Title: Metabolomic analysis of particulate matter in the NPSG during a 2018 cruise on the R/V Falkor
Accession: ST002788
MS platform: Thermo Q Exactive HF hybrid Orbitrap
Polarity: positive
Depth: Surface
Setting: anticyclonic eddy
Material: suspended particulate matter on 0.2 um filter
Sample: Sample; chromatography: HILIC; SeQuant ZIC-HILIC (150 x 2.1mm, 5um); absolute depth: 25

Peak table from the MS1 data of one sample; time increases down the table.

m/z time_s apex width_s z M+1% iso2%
116.119 207 4.8e4 6 - - -
137.133 207 4.4e4 19 - - -
181.127 208 2.9e5 22 - - -
196.091 208 5.8e4 8 - - -
247.167 208 5.5e4 34 - - -
357.152 208 4.9e4 16 - - -
232.191 208 4.6e4 11 - - -
464.845 209 6.2e4 40 - - -
71.050 209 4.7e4 26 - - -
367.211 209 4.0e4 11 - - -
273.089 210 1.2e5 16 - - -
164.101 210 9.8e4 23 - - -
150.085 210 7.4e4 19 - - -
173.129 210 6.4e4 15 - - -
432.259 210 5.2e4 25 - - -
278.211 210 5.1e4 9 - - -
289.165 210 4.7e4 4 - - -
310.186 210 4.2e4 6 - - -
251.985 211 4.7e4 14 - - -
269.108 212 7.5e4 15 - - -
128.107 213 7.9e4 52 - - -
110.097 213 5.2e4 16 - - -
318.155 214 5.5e4 26 - - -
161.133 214 4.2e4 5 - - -
174.113 215 1.8e5 49 - - -
156.102 216 1.8e5 47 - - -
448.254 216 5.8e4 45 - - -
173.117 216 5.8e4 28 - - -
336.238 216 5.0e4 5 - - -
434.275 216 5.0e4 12 - - -
284.149 216 5.0e4 9 - - -
149.082 216 4.9e4 9 - - -
244.191 218 5.3e4 52 - - -
173.081 218 5.3e4 29 - - -
218.103 218 4.8e4 30 - - -
149.060 218 4.7e4 16 - - -
310.310 219 5.1e4 7 - - -
105.043 221 5.0e4 15 - - -
126.092 223 5.2e4 14 - - -
278.211 223 4.9e4 6 - - -
115.087 224 1.8e5 16 - - -
147.984 224 5.3e4 9 - - -
268.155 224 5.5e4 57 - - -
381.231 224 5.1e4 17 - - -
144.138 224 4.7e4 7 - - -
137.069 225 1.4e5 13 - - -
432.259 225 6.5e4 29 - - -
221.117 225 6.4e4 132 - - -
434.239 225 6.3e4 163 - - -
223.096 225 6.2e4 38 - - -
227.090 225 5.6e4 138 - - -
315.143 225 5.6e4 68 - - -
345.190 225 5.3e4 16 - - -
112.062 225 5.0e4 5 - - -
107.050 225 5.0e4 5 - - -
147.081 225 4.8e4 16 - - -
366.249 226 6.0e4 41 - - -
331.175 226 5.9e4 52 - - -
198.113 226 5.5e4 34 - - -
310.186 226 4.9e4 5 - - -
83.086 226 4.8e4 19 - - -
221.154 226 4.5e4 9 - - -
288.217 226 4.5e4 17 - - -
141.113 227 9.6e4 16 - - -
383.205 227 6.7e4 200 - - -
167.118 227 5.3e4 18 - - -
251.985 227 5.2e4 9 - - -
85.077 227 5.1e4 10 - - -
157.097 227 4.7e4 6 - - -
139.086 228 6.9e4 101 - - -
140.079 228 5.9e4 26 - - -
241.004 228 5.1e4 22 - - -
120.033 229 1.3e5 14 - - -
422.239 229 6.3e4 100 - - -
317.159 229 5.8e4 41 - - -
363.221 229 5.5e4 24 - - -
386.042 229 5.0e4 7 - - -
396.223 229 4.4e4 6 - - -
359.169 229 4.0e4 7 - - -
96.045 231 7.7e4 18 - - -
434.275 231 5.4e4 23 - - -
309.168 231 4.8e4 47 - - -
433.094 232 1.1e5 15 - - -
449.089 232 7.0e4 10 - - -
247.167 232 6.6e4 108 - - -
310.311 232 6.4e4 27 - - -
358.222 232 6.2e4 59 - - -
398.873 232 6.0e4 13 - - -
96.089 232 5.9e4 60 - - -
299.185 232 5.8e4 140 - - -
240.123 232 5.8e4 18 - - -
319.195 232 5.7e4 38 - - -
117.103 233 5.7e4 38 - - -
284.149 233 5.4e4 7 - - -
140.107 233 5.3e4 19 - - -
149.060 233 5.0e4 12 - - -
309.131 233 4.9e4 12 - - -
90.092 233 4.6e4 13 - - -
315.301 233 4.3e4 8 - - -
172.133 234 8.7e4 51 - - -
173.117 234 6.0e4 106 - - -
121.030 234 5.5e4 11 - - -
402.249 234 5.4e4 37 - - -
357.152 234 5.3e4 25 - - -
230.175 234 5.0e4 20 - - -
258.170 234 6.1e4 79 - - -
271.190 234 5.9e4 33 - - -
388.233 234 5.2e4 19 - - -
278.212 234 4.7e4 16 - - -
87.056 234 4.7e4 15 - - -
387.200 235 5.7e4 44 - - -
173.081 235 5.3e4 6 - - -
259.118 236 7.5e4 103 - - -
106.066 237 6.0e4 111 - - -
279.158 237 4.5e4 5 - - -
232.191 238 4.5e4 16 - - -
129.066 238 4.2e4 7 - - -
158.118 239 1.6e5 37 - - -
404.228 239 5.9e4 73 - - -
143.082 239 5.4e4 9 - - -
235.132 239 5.3e4 11 - - -
110.105 239 5.2e4 5 - - -
322.222 239 4.9e4 9 - - -
157.170 239 4.7e4 6 - - -
354.212 239 4.7e4 9 - - -
339.180 240 5.8e4 56 - - -
84.056 240 4.9e4 11 - - -
259.154 240 4.9e4 43 - - -
90.092 241 5.6e4 7 - - -
184.097 241 5.4e4 78 - - -
358.222 241 5.3e4 9 - - -
396.223 241 5.0e4 10 - - -
221.154 241 4.8e4 14 - - -
355.174 241 4.5e4 6 - - -
114.067 244 2.2e5 16 - - -
220.118 244 7.2e4 61 - - -
147.984 244 5.9e4 20 - - -
108.081 244 5.9e4 72 - - -
85.029 244 4.2e4 11 - - -
100.040 245 5.7e4 7 - - -
196.083 246 9.0e4 20 - - -
133.084 247 8.2e4 15 - - -
195.081 247 8.1e4 54 - - -
244.118 247 5.1e4 7 - - -
205.122 247 5.0e4 17 - - -
402.249 248 5.7e4 24 - - -
214.107 248 5.5e4 21 - - -
278.196 248 5.3e4 39 - - -
193.086 248 5.2e4 9 - - -
448.254 248 5.2e4 38 - - -
137.107 248 5.1e4 32 - - -
357.152 248 4.8e4 25 - - -
243.159 248 4.7e4 17 - - -
134.090 249 1.2e5 15 - - -
240.123 249 5.7e4 19 - - -
161.133 249 5.0e4 24 - - -
142.123 249 4.9e4 13 - - -
381.231 249 4.7e4 17 - - -
141.091 250 3.3e5 458 - - -
329.196 250 7.0e4 198 - - -
137.046 250 6.7e4 14 - - -
183.113 250 6.3e4 179 - - -
180.096 250 6.2e4 11 - - -
398.873 250 5.9e4 12 - - -
281.175 250 5.1e4 21 - - -
151.123 251 1.4e5 403 - - -
256.155 251 5.6e4 14 - - -
279.158 251 5.0e4 8 - - -
168.088 252 9.0e4 15 - - -
235.133 252 5.7e4 7 - - -
135.097 252 5.4e4 18 - - -
149.060 252 5.0e4 6 - - -
140.143 252 4.9e4 7 - - -
345.190 252 4.8e4 16 - - -
140.079 252 4.8e4 33 - - -
284.149 253 3.9e4 6 - - -
110.105 254 4.1e4 6 - - -
146.118 256 1.7e5 21 - - -
85.077 256 1.2e5 6 - - -
113.071 256 1.0e5 5 - - -
87.056 256 9.4e4 6 - - -
152.082 256 8.7e4 191 - - -
84.056 256 8.0e4 6 - - -
129.066 256 7.7e4 8 - - -
464.845 256 6.5e4 19 - - -
140.107 256 6.0e4 16 - - -
182.118 256 5.9e4 19 - - -
317.160 256 5.7e4 12 - - -
167.118 256 5.5e4 49 - - -
93.041 256 6.2e4 228 - - -
161.133 259 5.1e4 33 - - -
177.133 260 7.1e4 21 - - -
367.173 260 4.6e4 11 - - -
149.060 261 5.4e4 8 - - -
278.212 261 4.7e4 27 - - -
396.223 262 5.3e4 14 - - -
172.116 262 5.0e4 39 - - -
265.143 262 4.7e4 4 - - -
166.086 263 3.0e5 29 - - -
120.081 263 2.2e5 22 - - -
146.093 263 1.0e5 22 - - -
195.027 263 6.6e4 13 - - -
222.149 263 6.3e4 106 - - -
365.237 263 4.8e4 7 - - -
243.159 263 4.5e4 9 - - -
171.084 263 4.3e4 10 - - -
251.985 264 5.3e4 16 - - -
354.213 264 4.9e4 7 - - -
284.149 264 4.8e4 15 - - -
243.207 264 4.1e4 7 - - -
174.137 265 1.1e5 17 - - -
128.131 265 7.4e4 19 - - -
73.532 266 7.4e4 220 - - -
240.123 266 5.4e4 21 - - -
229.154 266 4.5e4 14 - - -
110.069 266 4.1e4 15 - - -
411.990 267 4.6e4 8 - - -
232.191 267 4.3e4 6 - - -
84.045 269 4.2e4 7 - - -
87.056 270 4.3e4 7 - - -
174.022 271 3.1e5 14 - - -
223.097 271 5.4e4 31 - - -
385.221 271 5.2e4 19 - - -
313.143 271 5.0e4 8 - - -
140.144 271 4.9e4 15 - - -
339.142 271 4.6e4 8 - - -
192.123 272 1.1e5 21 - - -
84.056 272 6.2e4 11 - - -
200.128 272 4.6e4 8 - - -
205.123 272 4.5e4 6 - - -
240.142 272 4.2e4 6 - - -
182.118 272 3.9e4 10 - - -
71.050 273 4.8e4 27 - - -
358.222 274 5.1e4 42 - - -
125.045 274 4.1e4 13 - - -
345.191 275 4.3e4 11 - - -
96.089 276 5.8e4 30 - - -
83.015 276 4.9e4 12 - - -
187.144 279 6.9e4 67 - - -
366.249 279 6.6e4 66 - - -
147.984 279 4.8e4 22 - - -
149.082 279 4.5e4 9 - - -
309.131 279 3.9e4 9 - - -
285.144 280 5.3e4 17 - - -
113.071 280 4.8e4 9 - - -
126.092 280 4.8e4 21 - - -
158.027 280 4.2e4 9 - - -
91.030 280 1.0e5 476 - - -
83.086 280 5.5e4 65 - - -
137.133 280 4.7e4 16 - - -
110.105 280 4.6e4 23 - - -
181.122 282 3.0e5 447 - - -
238.108 282 1.0e5 25 - - -
207.138 282 6.9e4 171 - - -
142.086 282 6.6e4 61 - - -
149.060 282 5.4e4 11 - - -
147.959 282 5.1e4 9 - - -
253.924 282 4.6e4 7 - - -
107.050 282 4.3e4 12 - - -
397.184 282 4.0e4 10 - - -
182.102 282 6.2e4 27 - - -
173.081 282 6.1e4 46 - - -
258.170 282 5.0e4 22 - - -
104.107 283 1.0e5 16 - - -
311.020 283 5.8e4 17 - - -
251.985 283 4.9e4 7 - - -
371.206 283 4.1e4 8 - - -
265.143 284 4.4e4 7 - - -
159.028 285 1.6e5 20 - - -
339.180 285 5.7e4 14 - - -
214.108 286 4.8e4 14 - - -
235.132 286 4.6e4 8 - - -
165.062 287 8.0e4 21 - - -
140.144 287 5.5e4 5 - - -
278.211 287 4.3e4 6 - - -
204.079 288 6.0e4 13 - - -
86.097 288 5.1e4 12 - - -
279.158 288 5.1e4 16 - - -
268.155 289 5.3e4 5 - - -
196.109 290 1.1e5 29 - - -
187.108 290 7.8e4 14 - - -
228.098 290 5.9e4 10 - - -
448.254 290 5.7e4 16 - - -
172.116 291 4.9e4 12 - - -
140.079 291 4.8e4 16 - - -
71.050 292 4.8e4 15 - - -
102.067 293 2.7e5 3 - - -
107.967 293 2.7e5 19 - - -
69.045 293 1.4e5 487 - - -
113.071 293 9.4e4 19 - - -
101.108 293 9.4e4 96 - - -
319.895 293 7.5e4 18 - - -
117.103 293 5.9e4 44 - - -
388.233 293 5.5e4 52 - - -
339.142 293 5.2e4 11 - - -
136.087 293 5.1e4 9 - - -
396.223 294 4.7e4 12 - - -
112.084 294 7.8e4 441 - - -
134.118 294 5.7e4 20 - - -
281.174 294 5.2e4 9 - - -
172.170 295 8.3e4 27 - - -
244.191 295 6.1e4 63 - - -
310.310 295 5.8e4 41 - - -
107.050 295 5.8e4 9 - - -
235.133 295 5.5e4 26 - - -
271.190 295 5.5e4 42 - - -
385.221 295 5.4e4 29 - - -
406.207 295 4.8e4 9 - - -
90.056 295 4.3e4 10 - - -
218.103 296 5.9e4 9 - - -
317.160 296 5.8e4 30 - - -
150.078 298 7.4e4 17 - - -
188.092 299 5.2e4 11 - - -
195.081 301 5.5e4 24 - - -
448.254 301 5.1e4 13 - - -
87.056 301 4.4e4 10 - - -
140.107 302 5.7e4 47 - - -
137.133 302 5.5e4 25 - - -
149.082 302 4.2e4 5 - - -
319.195 303 5.7e4 48 - - -
198.113 303 5.7e4 39 - - -
402.249 303 5.0e4 29 - - -
381.189 303 4.9e4 10 - - -
158.027 303 4.0e4 8 - - -
266.160 305 7.8e4 418 - - -
220.118 305 5.4e4 40 - - -
388.233 305 4.9e4 11 - - -
285.030 305 6.4e4 113 - - -
143.107 305 6.3e4 121 - - -
339.142 306 5.6e4 6 - - -
281.174 306 5.5e4 16 - - -
256.264 306 5.1e4 9 - - -
149.060 306 4.5e4 5 - - -
326.056 307 1.4e5 20 - - -
223.096 307 7.0e4 20 - - -
258.170 307 5.0e4 20 - - -
184.097 307 5.0e4 24 - - -
317.160 307 4.9e4 8 - - -
83.086 307 4.9e4 6 - - -
278.196 307 4.6e4 11 - - -
343.212 307 4.0e4 5 - - -
243.159 308 5.8e4 47 - - -
373.094 308 5.3e4 31 - - -
105.044 308 4.3e4 12 - - -
216.123 309 5.9e4 33 - - -
429.005 309 5.3e4 12 - - -
151.144 310 2.0e5 13 - - -
401.125 310 1.7e5 14 - - -
273.170 310 6.4e4 24 - - -
339.180 310 6.3e4 23 - - -
137.107 310 4.9e4 5 - - -
117.103 310 4.7e4 8 - - -
367.173 311 4.7e4 5 - - -
77.073 313 6.0e4 9 - - -
218.103 313 5.0e4 7 - - -
381.231 313 4.8e4 13 - - -
157.170 315 1.6e5 28 - - -
384.109 315 8.3e4 28 - - -
181.031 316 1.1e5 124 - - -
129.957 316 6.0e4 9 - - -
278.196 316 5.4e4 10 - - -
196.064 319 6.3e4 13 - - -
251.985 319 5.3e4 42 - - -
139.087 320 6.6e4 25 - - -
134.033 321 7.3e4 11 - - -
159.117 321 5.2e4 4 - - -
377.053 322 8.3e4 15 - - -
167.118 322 5.3e4 27 - - -
214.108 322 5.2e4 13 - - -
310.310 322 5.1e4 24 - - -
363.221 322 4.7e4 15 - - -
189.124 323 7.6e4 8 - - -
448.255 323 6.1e4 10 - - -
222.149 323 5.6e4 5 - - -
128.071 324 1.1e5 158 - - -
91.095 324 9.9e4 15 - - -
151.148 324 9.3e4 417 - - -
211.096 324 8.8e4 192 - - -
240.123 324 6.6e4 38 - - -
161.133 324 6.0e4 34 - - -
339.142 324 5.7e4 4 - - -
140.079 324 5.0e4 6 - - -
116.052 325 1.6e5 15 - - -
233.089 325 1.3e5 9 - - -
253.180 325 8.4e4 325 - - -
182.118 325 6.1e4 34 - - -
355.174 325 5.9e4 85 - - -
338.181 325 5.7e4 6 - - -
266.223 325 8.4e4 309 - - -
191.107 325 8.1e4 352 - - -
182.067 325 7.3e4 21 - - -
318.155 325 6.7e4 104 - - -
271.190 325 5.1e4 9 - - -
275.149 326 6.9e4 192 - - -
424.254 326 5.7e4 6 - - -
345.190 326 5.6e4 15 - - -
161.999 326 4.9e4 28 - - -
137.107 327 6.1e4 19 - - -
288.217 327 4.8e4 12 - - -
277.199 327 4.2e4 7 - - -
